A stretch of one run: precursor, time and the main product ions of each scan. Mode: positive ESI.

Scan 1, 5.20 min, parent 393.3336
57.072;5% / 71.089;4% / 113.132;5% / 121.029;3% / 122.033;3% / 149.022;77%
150.026;72% / 151.029;52% / 167.032;11% / 168.035;8% / 169.033;3% / 281.163;13%
351.193;2% / 393.333;100%

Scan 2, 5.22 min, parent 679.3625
59.064;5% / 184.073;14% / 185.078;2% / 618.181;2% / 619.092;1% / 619.158;3%
619.191;6% / 619.213;3% / 619.266;2% / 619.364;1% / 679.362;100%

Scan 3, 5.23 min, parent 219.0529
54.988;5% / 98.977;100% / 158.995;18% / 159.034;38%

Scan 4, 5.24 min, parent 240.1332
84.085;3% / 85.042;41% / 127.087;77% / 149.024;8% / 177.054;3% / 198.088;9%
198.122;4% / 198.982;2% / 240.133;100%

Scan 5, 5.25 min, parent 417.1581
88.114;2% / 147.131;5% / 223.054;4% / 229.005;11% / 271.198;2% / 279.123;2%
305.026;2% / 335.122;3% / 335.172;1% / 354.936;3% / 356.926;2% / 357.013;1%
361.105;12% / 417.160;100%

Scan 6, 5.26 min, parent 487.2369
97.078;8% / 117.011;6% / 147.019;18% / 147.116;4% / 165.033;4% / 287.026;5%
305.030;9% / 339.044;3% / 417.163;100% / 417.202;6% / 427.012;3% / 487.237;63%

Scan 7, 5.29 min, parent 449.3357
59.063;61% / 325.007;2% / 350.339;7% / 389.236;3% / 449.338;100%

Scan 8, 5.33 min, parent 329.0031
80.975;6% / 98.985;100% / 174.992;41% / 176.987;22% / 251.000;20% / 252.998;42%
268.922;5% / 329.003;87%

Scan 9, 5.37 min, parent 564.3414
203.146;4% / 219.175;70% / 260.167;27% / 346.176;47% / 547.331;3% / 564.344;100%

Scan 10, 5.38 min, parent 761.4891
179.108;4% / 203.141;3% / 219.173;100% / 575.501;10% / 576.505;76% / 632.328;34%
688.389;40% / 744.456;30% / 761.486;94%

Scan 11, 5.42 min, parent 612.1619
191.005;6% / 207.036;19% / 223.058;15% / 223.068;8% / 266.990;12% / 281.049;97%
281.079;11% / 297.082;52% / 299.054;7% / 355.071;83% / 371.109;11% / 373.086;9%
595.346;23% / 612.161;100%

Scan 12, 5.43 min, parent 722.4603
101.106;2% / 102.129;20% / 184.077;14% / 185.079;1% / 621.310;12% / 621.351;3%
622.346;14% / 623.348;24% / 623.803;1% / 722.464;100%

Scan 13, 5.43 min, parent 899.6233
100.108;3% / 100.115;3% / 280.969;6% / 453.321;13% / 899.620;100%

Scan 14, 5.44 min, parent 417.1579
105.083;1% / 147.118;7% / 159.019;1% / 215.137;4% / 215.153;3% / 223.047;3%
229.007;11% / 243.176;1% / 279.117;3% / 335.171;12% / 343.088;3% / 361.081;2%
361.105;9% / 417.158;100%

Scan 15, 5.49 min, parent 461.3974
123.081;5% / 165.095;6% / 177.088;42% / 191.144;6% / 221.153;20% / 303.231;24%
429.367;100% / 429.384;83%

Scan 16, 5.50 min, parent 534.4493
88.076;6% / 88.114;78% / 267.297;13% / 307.102;11% / 475.295;18% / 499.228;5%
517.345;19% / 534.453;100%

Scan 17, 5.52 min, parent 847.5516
219.168;6% / 552.347;12% / 606.282;4% / 730.530;6% / 730.555;6% / 752.512;12%
770.489;4% / 770.511;13% / 770.541;6% / 774.499;5% / 787.456;4% / 830.496;6%
830.525;14% / 847.555;100%

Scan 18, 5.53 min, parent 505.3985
59.062;100% / 59.082;3%

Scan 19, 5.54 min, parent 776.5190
267.000;8% / 281.050;8% / 341.019;6% / 355.071;17% / 371.102;15% / 429.088;8%
445.125;5% / 593.441;6% / 593.467;5% / 616.170;9% / 617.183;22% / 716.246;6%
717.445;14% / 776.522;100%

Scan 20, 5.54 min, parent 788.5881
184.073;13% / 603.527;9% / 730.537;100% / 788.582;30%

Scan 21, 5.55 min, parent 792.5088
310.268;2% / 339.296;2% / 385.275;26% / 408.247;2% / 490.287;11% / 502.334;2%
603.529;3% / 694.455;2% / 733.443;2% / 752.502;4% / 752.530;2% / 753.516;4%
753.539;2% / 792.517;100%

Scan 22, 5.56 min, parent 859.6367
413.266;100% / 469.333;15% / 469.357;11% / 859.628;58%

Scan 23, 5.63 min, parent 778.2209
146.981;7% / 573.488;17% / 595.467;80% / 719.459;100%

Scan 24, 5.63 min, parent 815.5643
184.072;12% / 219.172;5% / 756.544;6% / 757.552;100%

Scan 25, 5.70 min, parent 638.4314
88.113;22% / 223.048;1% / 229.108;2% / 271.202;2% / 279.117;1% / 354.193;4%
509.182;9% / 565.248;3% / 565.268;1% / 594.762;2% / 621.309;35% / 621.375;2%
638.435;100%

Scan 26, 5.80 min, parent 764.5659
184.073;100% / 542.486;9% / 577.518;5% / 578.526;9% / 579.524;36% / 617.177;4%
623.498;11% / 649.518;7% / 666.487;11% / 667.485;8% / 706.533;65% / 725.551;26%
726.555;17% / 734.543;7%

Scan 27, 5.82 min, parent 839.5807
184.074;6% / 449.356;3% / 579.534;100% / 652.536;11% / 653.539;8% / 654.543;37%
756.557;11% / 779.500;4% / 781.556;49% / 822.542;6%

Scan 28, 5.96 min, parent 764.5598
184.073;18% / 337.273;8% / 623.500;100%

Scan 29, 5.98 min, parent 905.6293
341.303;4% / 627.531;17% / 628.535;100% / 888.565;20%

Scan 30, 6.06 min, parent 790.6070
184.073;24% / 369.353;7% / 603.534;14% / 604.538;21% / 605.539;100% / 649.517;57%
732.552;25%

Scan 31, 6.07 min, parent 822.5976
184.074;11% / 385.274;1% / 386.273;1% / 509.392;1% / 523.357;1% / 650.510;1%
740.571;1% / 763.477;1% / 764.558;25% / 787.595;2% / 805.622;2% / 822.590;100%

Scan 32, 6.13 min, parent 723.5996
186.080;2% / 264.270;2% / 361.272;17% / 362.242;4% / 362.274;13% / 363.248;7%
510.514;2% / 516.505;3% / 540.533;14% / 582.491;5% / 582.511;2% / 664.492;2%
664.521;15% / 723.590;100%

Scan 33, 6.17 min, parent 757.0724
184.072;100% / 478.313;4% / 496.410;5% / 502.334;7% / 575.515;7% / 616.920;5%
666.451;11% / 696.461;14%

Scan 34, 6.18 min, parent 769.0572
184.073;25% / 502.328;5% / 597.481;6% / 721.488;13% / 758.567;100% / 759.571;4%
760.571;9% / 761.591;6%

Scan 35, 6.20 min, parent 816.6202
184.072;14% / 631.555;12% / 758.566;100%

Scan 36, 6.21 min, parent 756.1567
184.073;100% / 615.527;26%

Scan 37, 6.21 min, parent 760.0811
125.000;5% / 184.073;100% / 185.076;24% / 186.078;5%

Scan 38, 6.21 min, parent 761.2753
125.000;3% / 184.074;100% / 185.077;41% / 186.078;29% / 187.081;3% / 759.152;7%

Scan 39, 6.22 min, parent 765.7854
579.535;9% / 580.538;100% / 624.501;31%

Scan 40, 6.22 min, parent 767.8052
184.073;55% / 185.078;5% / 582.542;7% / 626.522;7% / 758.565;100% / 759.570;97%
760.574;18%

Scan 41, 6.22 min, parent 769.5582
184.073;30% / 478.329;4% / 502.328;5% / 575.499;3% / 597.482;8% / 721.472;14%
722.485;3% / 758.565;100% / 759.570;17%

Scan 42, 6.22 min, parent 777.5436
478.329;16% / 502.326;20% / 503.330;2% / 575.487;4% / 575.517;4% / 649.406;3%
649.433;4% / 649.928;2% / 664.271;3% / 737.436;4% / 758.579;2% / 772.514;2%
775.072;2% / 777.540;100%

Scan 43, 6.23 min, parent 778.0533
184.077;10% / 419.248;14% / 478.327;71% / 479.331;33% / 490.300;10% / 502.327;100%
503.336;56% / 575.497;40% / 576.508;28% / 637.924;23% / 649.921;42% / 738.458;13%
759.562;19% / 775.546;10%

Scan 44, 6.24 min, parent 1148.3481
184.073;7% / 597.487;4% / 721.483;7% / 758.568;73% / 759.565;7% / 780.549;100%
781.542;11% / 781.572;6% / 1148.334;40%

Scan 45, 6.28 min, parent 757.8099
184.073;100% / 756.142;8% / 756.181;3%

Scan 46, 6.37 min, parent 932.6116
655.565;100% / 915.546;3% / 915.598;16% / 932.623;22%

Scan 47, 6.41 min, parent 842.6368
184.073;12% / 656.564;3% / 657.573;20% / 784.585;100%

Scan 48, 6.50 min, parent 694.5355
579.528;100% / 694.533;15%

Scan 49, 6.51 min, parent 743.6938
86.098;4% / 125.000;10% / 184.073;100% / 185.076;41% / 480.345;4% / 481.346;5%
502.328;7% / 503.332;11% / 602.521;25% / 741.207;13%

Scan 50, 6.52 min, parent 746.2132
184.073;100% / 185.077;39% / 186.078;47% / 187.081;8% / 605.533;7% / 689.516;5%
742.572;20% / 743.578;24% / 744.220;4%

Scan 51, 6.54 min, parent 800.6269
184.073;14% / 742.573;100% / 800.621;18%

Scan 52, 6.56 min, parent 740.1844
184.072;27% / 313.267;7% / 313.275;6% / 339.299;5% / 535.517;8% / 599.509;100%
625.503;11% / 625.528;22% / 723.459;7%

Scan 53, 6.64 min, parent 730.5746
184.073;15% / 589.518;100% / 687.497;3%

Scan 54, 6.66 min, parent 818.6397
184.073;28% / 760.585;100%

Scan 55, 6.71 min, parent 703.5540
337.275;46% / 338.278;93% / 339.282;100% / 340.284;49% / 364.261;23% / 365.264;44%
366.267;43% / 367.272;21% / 461.288;7% / 462.283;9% / 560.513;9% / 561.504;6%
562.517;60% / 685.509;6%

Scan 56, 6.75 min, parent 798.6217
149.023;4% / 184.073;94% / 391.285;18% / 738.471;100% / 739.483;4% / 755.495;8%
786.595;6% / 786.630;5% / 787.601;13% / 788.588;6% / 788.610;4%

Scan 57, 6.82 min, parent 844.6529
184.073;11% / 786.600;100% / 844.646;24%

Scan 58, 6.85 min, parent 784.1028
166.062;3% / 184.073;100% / 185.077;3% / 721.519;7% / 726.506;12% / 741.472;7%
780.499;5% / 780.589;5%

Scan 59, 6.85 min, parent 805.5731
184.072;1% / 502.323;11% / 504.345;1% / 506.272;1% / 506.356;8% / 603.524;1%
603.545;2% / 663.436;6% / 668.312;1% / 718.571;7% / 746.503;2% / 746.554;1%
765.483;3% / 805.574;100%

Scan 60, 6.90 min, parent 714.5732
280.300;4% / 293.285;4% / 337.275;100% / 378.277;52% / 460.283;6% / 573.524;27%
696.534;4%

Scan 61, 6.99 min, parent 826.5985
184.075;19% / 544.338;14% / 603.534;24% / 627.534;100% / 627.577;9% / 628.563;11%
653.557;9% / 739.549;16% / 766.514;14% / 766.549;25% / 766.585;8% / 768.549;49%
768.579;48% / 768.608;22%

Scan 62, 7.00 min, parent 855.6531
341.306;5% / 627.536;100% / 768.555;93% / 782.507;3% / 797.634;12% / 855.665;60%

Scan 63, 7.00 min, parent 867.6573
341.303;5% / 343.194;6% / 627.532;100% / 627.573;6% / 763.454;7% / 764.457;24%
764.485;9% / 768.554;94% / 768.634;5% / 806.509;4% / 807.500;83% / 867.665;49%

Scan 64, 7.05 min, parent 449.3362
59.063;82% / 350.347;14% / 449.340;100%

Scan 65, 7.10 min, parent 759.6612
184.073;100% / 603.535;4% / 604.539;37% / 741.624;4%

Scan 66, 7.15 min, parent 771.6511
184.074;89% / 185.076;15% / 629.553;7% / 630.555;100% / 769.140;5%

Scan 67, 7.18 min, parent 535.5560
252.269;9% / 253.273;8% / 264.270;94% / 265.273;100% / 282.280;14% / 283.283;16%
505.518;7% / 517.518;23%

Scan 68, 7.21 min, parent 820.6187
184.072;14% / 580.539;12% / 679.560;5% / 679.583;1% / 679.594;2% / 717.465;2%
720.555;2% / 721.559;10% / 758.491;2% / 759.505;1% / 760.512;10% / 762.600;28%
788.617;2% / 820.615;100%

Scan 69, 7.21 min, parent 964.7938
413.264;18% / 574.515;100% / 964.792;58%

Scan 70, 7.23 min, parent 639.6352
88.111;100% / 552.528;37%

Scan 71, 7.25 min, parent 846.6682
184.073;10% / 788.616;100%

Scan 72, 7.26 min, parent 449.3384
58.888;2% / 59.062;56% / 449.333;100%

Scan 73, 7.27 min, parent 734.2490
557.154;6% / 616.174;100% / 674.211;7% / 674.240;10% / 691.522;17% / 691.550;5%
734.254;7%

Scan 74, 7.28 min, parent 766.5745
179.979;1% / 184.074;3% / 319.197;3% / 378.277;12% / 389.305;26% / 443.225;1%
486.277;1% / 512.311;2% / 611.530;2% / 625.552;9% / 723.471;7% / 748.571;1%
766.568;100%

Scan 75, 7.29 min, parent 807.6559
508.362;6% / 508.387;6% / 510.379;13% / 579.533;100% / 602.521;5% / 624.565;40%
624.586;13% / 666.534;4% / 666.578;5% / 720.554;65% / 720.620;6% / 748.558;98%
772.616;17% / 790.605;5%

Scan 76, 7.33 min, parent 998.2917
281.054;5% / 341.015;11% / 355.073;11% / 371.099;13% / 371.111;6% / 429.085;5%
429.105;5% / 445.104;5% / 445.123;9% / 503.101;3% / 503.128;4% / 605.320;3%
963.237;13% / 998.283;100%

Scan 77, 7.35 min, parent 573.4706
59.062;53% / 59.071;8% / 299.215;44% / 384.328;100% / 412.345;10% / 468.409;99%
468.435;44%

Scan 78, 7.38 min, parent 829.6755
184.070;8% / 184.084;3% / 225.098;3% / 337.269;7% / 587.541;2% / 605.547;19%
606.546;2% / 728.560;21% / 742.581;10% / 746.618;3% / 766.501;23% / 769.517;8%
776.612;4% / 829.666;100%

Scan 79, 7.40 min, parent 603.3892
88.113;100%

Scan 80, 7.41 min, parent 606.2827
215.142;16% / 216.146;13% / 223.052;39% / 224.055;22% / 271.205;31% / 272.209;44%
279.114;100% / 280.118;82% / 297.125;16% / 298.128;14% / 335.177;66% / 336.181;83%
494.193;21% / 550.256;34%

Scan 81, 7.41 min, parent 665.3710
215.143;15% / 279.114;6% / 297.122;6% / 315.134;5% / 335.180;6% / 361.094;7%
511.199;11% / 548.539;10% / 549.253;10% / 566.556;6% / 567.266;100% / 605.316;34%
623.324;85% / 665.372;60%

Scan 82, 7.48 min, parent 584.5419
285.243;31% / 311.258;31% / 313.274;35% / 339.289;32% / 549.487;100% / 567.498;9%

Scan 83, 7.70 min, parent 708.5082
88.112;2% / 439.206;4% / 495.263;23% / 551.324;19% / 607.395;30% / 607.433;2%
642.501;2% / 651.196;3% / 663.451;61% / 663.507;2% / 667.236;4% / 708.510;100%

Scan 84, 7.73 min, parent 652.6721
88.114;20% / 282.290;1% / 327.328;3% / 565.538;2% / 565.561;10% / 652.672;100%

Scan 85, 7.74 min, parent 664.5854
282.281;9% / 299.306;10% / 309.322;10% / 440.199;9% / 495.261;13% / 495.286;9%
496.268;51% / 551.323;22% / 552.328;58% / 565.568;76% / 607.399;18% / 608.394;91%
629.563;15% / 664.589;100%

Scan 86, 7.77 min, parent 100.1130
55.058;100% / 58.070;7% / 83.087;78% / 100.114;85%

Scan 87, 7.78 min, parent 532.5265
89.060;3% / 115.019;5% / 133.086;3% / 143.014;30% / 151.098;24% / 161.026;6%
329.216;29% / 333.302;5% / 347.235;3% / 403.236;3% / 515.363;8% / 515.413;100%
515.463;7% / 532.523;34%

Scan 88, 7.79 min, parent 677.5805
59.063;19% / 379.281;7% / 579.535;73% / 616.141;7% / 617.159;4% / 617.176;28%
617.207;18% / 677.581;100%

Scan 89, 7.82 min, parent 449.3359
59.063;66% / 350.342;5% / 419.326;3% / 449.339;100%

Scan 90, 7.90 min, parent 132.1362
58.068;9% / 86.063;5% / 86.098;99% / 90.095;5% / 100.114;8% / 114.128;12%
132.139;100%

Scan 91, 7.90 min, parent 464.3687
74.098;79% / 88.121;11% / 147.089;5% / 149.025;5% / 342.042;58% / 343.027;69%
420.334;8% / 431.096;81% / 447.111;41% / 464.375;100%

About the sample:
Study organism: Homo sapiens
Dataset: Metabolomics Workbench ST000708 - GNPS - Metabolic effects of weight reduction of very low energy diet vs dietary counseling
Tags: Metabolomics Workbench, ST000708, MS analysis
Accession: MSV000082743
